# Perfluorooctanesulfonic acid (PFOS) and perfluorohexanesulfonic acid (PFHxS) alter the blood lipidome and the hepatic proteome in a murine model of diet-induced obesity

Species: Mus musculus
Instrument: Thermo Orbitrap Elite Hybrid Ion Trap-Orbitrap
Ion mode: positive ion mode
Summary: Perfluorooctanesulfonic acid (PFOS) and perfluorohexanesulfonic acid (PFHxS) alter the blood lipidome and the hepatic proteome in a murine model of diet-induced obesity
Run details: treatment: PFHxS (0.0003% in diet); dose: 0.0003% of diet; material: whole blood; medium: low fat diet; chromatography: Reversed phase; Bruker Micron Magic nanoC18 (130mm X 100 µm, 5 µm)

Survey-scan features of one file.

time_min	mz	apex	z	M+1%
34.26	521.118	2.1e3	1	49
34.26	702.940	1.6e3	-	-
34.26	413.007	1.5e3	-	-
34.26	406.352	1.3e3	-	-
34.26	397.096	1.3e3	-	-
34.26	374.102	1.2e3	-	-
34.26	383.098	1.1e3	-	-
34.26	503.296	1.1e3	-	-
34.26	419.204	1.0e3	-	-
34.26	395.117	9.4e2	-	-
34.26	499.145	8.7e2	-	-
34.30	381.279	1.0e4	-	-
34.30	429.246	1.6e3	-	-
34.30	385.005	1.4e3	-	-
34.30	469.135	1.4e3	-	-
34.30	401.230	1.3e3	-	-
34.30	369.012	1.1e3	-	-
34.30	443.047	1.1e3	-	-
34.30	565.086	9.8e2	-	-
34.30	517.227	9.5e2	-	-
34.37	563.374	3.4e3	-	-
34.37	463.302	1.1e3	-	-
34.37	381.225	1.1e3	-	-
34.37	545.114	1.0e3	-	-
34.37	851.249	8.8e2	-	-
34.41	489.105	1.1e4	-	-
34.41	596.143	4.7e3	1	47
34.41	379.209	1.5e3	-	-
34.41	566.247	1.3e3	-	-
34.41	458.099	1.1e3	-	-
34.43	397.042	4.2e3	1	26
34.43	427.194	3.4e3	-	-
34.43	439.136	1.2e3	-	-
34.43	631.191	9.8e2	-	-
34.43	538.149	8.5e2	-	-
34.43	704.209	7.9e2	-	-
34.43	385.273	7.9e2	-	-
34.45	441.152	1.2e4	-	-
34.45	501.086	6.1e3	1	36
34.45	415.087	4.1e3	-	-
34.45	451.230	1.7e3	-	-
34.45	615.370	1.3e3	-	-
34.45	379.263	1.3e3	-	-
34.45	400.057	1.2e3	-	-
34.45	383.026	1.2e3	-	-
34.45	550.217	1.0e3	-	-
34.45	743.955	9.5e2	-	-
34.45	540.307	9.3e2	-	-
34.45	455.065	9.1e2	-	-
34.45	713.428	9.1e2	-	-
34.45	549.073	7.3e2	-	-
34.51	382.044	9.3e2	-	-
34.54	575.103	3.3e3	-	-
34.54	361.266	1.5e3	-	-
34.54	569.313	1.3e3	-	-
34.54	417.282	1.2e3	-	-
34.54	497.343	7.2e2	-	-
34.61	370.314	1.7e3	-	-
34.61	704.425	1.1e3	-	-
34.61	397.184	1.0e3	-	-
34.61	475.287	9.6e2	-	-
34.61	526.328	9.6e2	-	-
34.61	433.089	9.6e2	-	-
34.61	375.251	9.4e2	-	-
34.68	503.084	2.2e3	-	-
34.68	368.103	1.9e3	-	-
34.68	698.466	1.1e3	-	-
34.68	437.214	8.9e2	-	-
34.75	443.150	1.2e4	1	20
34.75	371.122	7.6e3	-	-
34.75	611.247	4.3e3	1	39
34.75	387.088	3.2e3	-	-
34.79	350.144	2.3e3	-	-
34.79	481.262	1.9e3	-	-
34.79	384.329	1.1e3	-	-
34.83	672.399	1.1e3	-	-
34.83	631.352	1.1e3	-	-
34.83	365.230	1.0e3	-	-
34.83	374.080	9.0e2	-	-
34.90	435.134	3.0e3	-	-
34.90	435.271	1.2e3	-	-
34.90	691.933	1.1e3	-	-
34.90	704.932	1.0e3	-	-
34.90	395.117	8.8e2	-	-
34.98	437.235	2.8e3	-	-
34.98	404.961	2.3e3	-	-
34.98	703.421	2.1e3	-	-
34.98	660.906	1.6e3	-	-
34.98	638.893	1.5e3	2	63
34.98	608.367	1.4e3	-	-
34.98	564.125	1.3e3	-	-
34.98	693.910	1.3e3	2	100
34.98	627.870	1.3e3	-	-
34.98	398.041	1.3e3	-	-
34.98	525.287	1.2e3	-	-
34.98	616.880	1.1e3	-	-
35.04	747.447	2.2e3	1	43
35.04	652.393	1.5e3	2	93
35.04	577.102	1.5e3	-	-
35.04	625.392	1.4e3	-	-
35.04	387.235	1.4e3	-	-
35.04	367.245	1.3e3	-	-
35.04	586.354	1.3e3	-	-
35.04	835.500	1.3e3	-	-
35.04	696.387	1.1e3	-	-
35.04	647.406	1.0e3	-	-
35.04	565.282	1.0e3	-	-
35.04	505.347	1.0e3	-	-
35.04	957.545	1.0e3	-	-
35.04	660.164	8.7e2	-	-
35.04	674.876	8.3e2	-	-
35.08	532.113	3.3e3	1	37
35.08	393.210	2.6e3	-	-
35.08	630.379	1.9e3	2	64
35.08	355.281	1.8e3	-	-
35.08	674.405	1.7e3	2	73
35.08	649.884	1.7e3	2	55
35.08	360.066	1.7e3	-	-
35.08	786.519	1.6e3	-	-
35.08	715.923	1.6e3	-	-
35.08	652.361	1.2e3	-	-
35.08	385.292	1.2e3	-	-
35.08	682.919	1.1e3	2	102
35.08	476.181	1.1e3	-	-
35.08	1089.623	9.8e2	-	-
35.08	483.152	8.9e2	-	-
35.08	429.318	8.6e2	-	-
35.08	874.571	7.5e2	-	-
35.10	671.897	1.9e3	-	-
35.10	696.419	1.7e3	2	52
35.10	439.230	1.7e3	-	-
35.10	453.245	1.7e3	-	-
35.10	630.349	1.1e3	-	-
35.10	737.937	1.1e3	-	-
35.10	725.467	9.8e2	-	-
35.10	507.083	9.3e2	-	-
35.10	466.127	8.9e2	-	-
35.10	705.433	8.8e2	-	-
35.13	504.307	1.3e3	-	-
35.13	713.445	1.2e3	2	100
35.13	718.432	8.8e2	-	-
35.13	399.075	7.9e2	-	-
35.15	490.106	2.6e3	-	-
35.15	500.312	2.1e3	-	-
35.15	423.289	2.1e3	-	-
35.15	363.289	1.3e3	-	-
35.15	385.178	1.2e3	-	-
35.15	425.128	9.6e2	-	-
35.15	369.182	9.4e2	-	-
35.15	538.148	8.7e2	-	-
35.18	518.322	2.9e3	-	-
35.18	630.190	2.7e3	-	-
35.18	791.473	1.8e3	-	-
35.18	391.246	1.7e3	-	-
35.18	576.103	1.6e3	-	-
35.18	547.355	1.4e3	-	-
35.18	1001.571	9.4e2	-	-
35.18	641.258	9.3e2	-	-
35.18	474.076	8.3e2	-	-
35.20	628.192	7.9e3	-	-
35.20	383.295	1.1e3	-	-
35.20	371.240	9.4e2	-	-
35.20	396.099	8.7e2	-	-
35.20	704.425	8.6e2	-	-
35.20	613.338	8.1e2	-	-
35.23	398.067	3.3e3	-	-
35.23	550.312	1.8e3	-	-
35.23	659.395	1.7e3	-	-
35.23	788.609	1.7e3	-	-
35.23	496.206	1.5e3	-	-
35.23	582.316	1.2e3	-	-
35.23	564.128	1.2e3	-	-
35.23	581.239	1.1e3	-	-
35.23	637.145	1.1e3	-	-
35.23	502.328	1.0e3	-	-
35.23	373.220	9.0e2	-	-
35.23	385.273	7.7e2	-	-
35.26	373.104	1.3e3	-	-
35.26	595.135	1.3e3	-	-
35.26	631.191	1.2e3	-	-
35.26	389.200	1.2e3	-	-
35.26	649.122	1.1e3	-	-
35.26	619.401	9.9e2	-	-
35.26	710.146	9.1e2	-	-
35.26	479.297	9.0e2	-	-
35.30	551.107	3.9e3	-	-
35.30	573.088	3.2e3	-	-
35.30	435.271	1.6e3	-	-
35.30	500.276	1.4e3	-	-
35.30	724.450	1.0e3	-	-
35.30	507.328	8.0e2	-	-
35.33	629.193	3.8e3	-	-
35.33	433.090	1.7e3	-	-
35.33	455.064	1.0e3	-	-
35.38	621.416	1.9e3	-	-
35.38	389.305	1.1e3	-	-
35.38	699.928	1.0e3	-	-
35.38	530.139	9.9e2	-	-
35.38	358.281	9.9e2	-	-
35.38	768.550	9.9e2	-	-
35.38	499.091	8.2e2	-	-
35.46	466.128	1.3e3	-	-
35.46	443.298	1.1e3	-	-
35.46	375.251	8.0e2	-	-
35.52	384.098	5.8e3	-	-
35.52	546.351	5.4e3	-	-
35.52	464.313	1.9e3	-	-
35.52	427.118	1.5e3	-	-
35.52	353.194	1.4e3	-	-
35.52	503.295	8.7e2	-	-
35.52	782.186	8.6e2	-	-
35.55	441.163	2.6e3	-	-
35.55	391.284	1.1e3	-	-
35.55	415.246	1.0e3	-	-
35.55	391.109	9.7e2	-	-
35.55	767.152	8.2e2	-	-
35.59	359.101	5.2e3	-	-
35.59	566.322	1.7e3	-	-
35.59	502.076	1.2e3	-	-
35.59	704.209	1.2e3	-	-
35.59	851.249	1.2e3	-	-
35.59	385.273	1.0e3	-	-
35.59	405.224	9.4e2	-	-
35.59	390.111	8.6e2	-	-
35.59	371.277	7.9e2	-	-
35.66	542.322	5.4e3	1	31
35.66	532.113	3.6e3	-	-
35.66	494.191	3.0e3	-	-
35.66	459.024	8.0e2	-	-
35.66	776.230	7.9e2	-	-
35.74	459.078	1.6e3	-	-
35.74	515.281	1.1e3	-	-
35.74	503.073	9.2e2	-	-
35.74	500.276	8.3e2	-	-
35.80	413.096	4.6e3	-	-
35.80	559.307	2.1e3	-	-
35.80	376.546	1.0e3	-	-
35.80	565.051	9.9e2	-	-
35.80	513.106	9.2e2	-	-
35.80	443.297	8.5e2	-	-
35.84	603.332	4.4e3	-	-
35.84	405.165	3.6e3	-	-
35.84	429.217	3.3e3	-	-
35.84	490.109	1.7e3	-	-
35.84	373.140	1.7e3	-	-
35.84	642.403	1.5e3	-	-
35.84	713.428	1.4e3	-	-
35.84	548.312	1.3e3	-	-
35.84	785.411	1.3e3	-	-
35.84	400.020	7.6e2	-	-
35.86	647.358	4.9e3	1	31
35.86	691.385	4.7e3	1	31
35.86	735.411	4.2e3	-	-
35.86	730.456	2.3e3	-	-
35.86	686.429	2.3e3	-	-
35.86	423.227	2.1e3	2	50
35.86	774.482	1.8e3	-	-
35.86	609.307	1.7e3	-	-
35.86	401.214	1.7e3	-	-
35.86	741.385	1.7e3	1	50
35.86	669.403	1.5e3	-	-
35.86	675.377	1.2e3	-	-
35.86	613.338	7.4e2	-	-
35.89	653.332	3.1e3	-	-
35.89	697.358	2.6e3	1	42
35.89	779.437	2.3e3	-	-
35.89	445.240	1.8e3	-	-
35.89	823.464	1.3e3	-	-
35.89	818.508	1.3e3	-	-
35.89	565.281	9.0e2	-	-
35.89	433.256	8.3e2	-	-
35.89	351.157	7.8e2	-	-
35.91	376.548	1.6e3	-	-
35.91	719.403	1.0e3	-	-
35.95	478.196	2.7e3	-	-
35.95	376.690	1.7e3	-	-
35.95	387.234	1.7e3	-	-
35.95	376.713	1.6e3	-	-
35.95	375.973	1.4e3	-	-
35.95	1143.787	1.3e3	-	-
35.95	375.853	1.0e3	-	-
35.95	376.657	9.4e2	-	-
35.99	358.248	9.3e3	1	22
35.99	421.317	5.9e3	-	-
35.99	395.233	4.9e3	-	-
35.99	414.206	3.9e3	-	-
35.99	477.379	3.3e3	-	-
35.99	528.197	2.1e3	-	-
35.99	382.208	2.0e3	-	-
35.99	376.762	1.9e3	-	-
35.99	431.261	1.9e3	-	-
35.99	449.348	1.9e3	-	-
35.99	375.749	1.8e3	-	-
35.99	376.640	1.5e3	-	-
35.99	376.696	1.4e3	-	-
35.99	375.784	1.4e3	-	-
35.99	376.647	1.3e3	-	-
35.99	383.215	1.1e3	-	-
35.99	375.953	1.0e3	-	-
35.99	434.312	9.9e2	-	-
35.99	475.286	8.5e2	-	-
35.99	375.667	8.0e2	-	-
36.05	375.909	1.8e3	-	-
36.05	375.776	1.5e3	-	-
36.05	376.613	1.5e3	-	-
36.05	375.875	1.3e3	-	-
36.05	375.882	1.2e3	-	-
36.11	350.987	8.7e3	-	-
36.11	383.079	7.6e3	-	-
36.11	524.312	3.3e3	-	-
36.11	352.985	2.2e3	-	-
36.11	419.241	1.7e3	-	-
36.11	636.398	8.9e2	-	-
36.19	546.487	1.3e3	-	-
36.19	365.106	1.1e3	-	-
36.19	391.209	1.1e3	-	-
36.19	655.314	9.9e2	-	-
36.26	381.280	1.2e4	1	19
36.26	478.329	7.3e3	1	28
36.26	399.021	5.4e3	-	-
36.26	555.176	4.7e3	-	-
36.26	614.179	4.4e3	1	45
36.26	475.055	2.7e3	-	-
36.26	480.157	1.8e3	-	-
36.26	435.211	1.7e3	-	-
36.26	615.370	1.4e3	-	-
36.26	375.214	1.1e3	-	-
36.26	401.230	1.0e3	-	-
36.26	487.323	9.5e2	-	-
36.31	395.147	4.4e3	-	-
36.31	399.308	2.8e3	-	-
36.31	439.125	2.2e3	-	-
36.31	538.349	1.2e3	-	-
36.31	526.327	1.2e3	-	-
36.31	458.099	1.2e3	-	-
36.31	363.289	9.8e2	-	-
36.31	576.104	8.7e2	-	-
36.31	371.240	7.9e2	-	-
36.35	360.066	2.0e3	-	-
36.35	370.296	1.9e3	-	-
36.35	379.086	1.9e3	-	-
36.35	439.089	1.5e3	-	-
36.35	474.076	1.1e3	-	-
36.35	523.113	1.0e3	-	-
36.35	505.348	9.4e2	-	-
36.35	363.177	8.7e2	-	-
36.35	699.929	8.3e2	-	-
36.39	554.175	1.2e4	-	-
36.39	383.149	5.8e3	-	-
36.39	448.099	2.4e3	-	-
36.39	425.110	1.4e3	-	-
36.39	443.298	1.2e3	-	-
36.39	354.807	1.2e3	-	-
36.39	406.350	1.2e3	-	-
36.39	396.062	1.2e3	-	-
36.39	543.117	7.8e2	-	-
36.46	480.309	3.3e3	-	-
36.46	417.017	2.2e3	-	-
36.46	400.057	2.1e3	-	-
36.46	367.300	1.5e3	-	-
36.46	534.318	1.5e3	-	-
36.46	382.101	1.3e3	-	-
36.46	425.128	1.1e3	-	-
36.46	399.039	1.0e3	-	-
36.46	484.282	1.0e3	-	-
36.46	525.316	1.0e3	-	-
36.46	584.333	9.8e2	-	-
36.53	431.069	7.7e3	1	31
36.61	520.339	1.1e3	-	-
36.67	419.277	1.3e3	-	-
36.67	636.422	9.8e2	-	-
36.67	548.058	8.3e2	-	-
36.67	467.121	8.2e2	-	-
36.72	390.276	8.3e3	-	-
36.72	367.209	5.5e3	-	-
36.72	788.612	4.5e3	-	-
36.72	504.344	4.1e3	-	-
36.72	379.122	2.7e3	-	-
36.72	725.555	2.3e3	-	-
36.72	365.230	1.6e3	-	-
36.72	369.336	1.6e3	-	-
36.72	499.091	1.2e3	-	-
36.72	567.065	1.1e3	-	-
36.72	502.329	1.0e3	-	-
36.78	606.552	1.2e4	1	21
36.78	473.040	8.6e3	1	30
36.78	447.099	8.4e3	-	-
36.78	400.248	3.7e3	-	-
36.78	472.060	2.2e3	-	-
36.78	449.096	1.8e3	-	-
36.78	764.541	1.4e3	-	-
36.78	455.065	1.3e3	-	-
36.78	522.135	1.3e3	-	-
36.78	395.367	1.2e3	-	-
36.78	375.251	1.0e3	-	-
36.78	397.117	9.2e2	-	-
36.78	391.321	8.6e2	-	-
36.85	389.112	5.6e3	1	23
36.85	387.272	4.2e3	-	-
36.85	395.099	3.0e3	-	-
